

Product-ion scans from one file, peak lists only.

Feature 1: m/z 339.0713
pic 289.0713 intensité 100
pic 153.0196 intensité 47
pic 163.0374 intensité 27
pic 145.0292 intensité 8
pic 117.0665 intensité 7
pic 135.0477 intensité 7
pic 89.0358 intensité 5
pic 179.0313 intensité 4
pic 253.0262 intensité 2
pic 123.0368 intensité 2
pic 159.0480 intensité 2
pic 111.0081 intensité 2
pic 107.0473 intensité 1
pic 187.0481 intensité 1
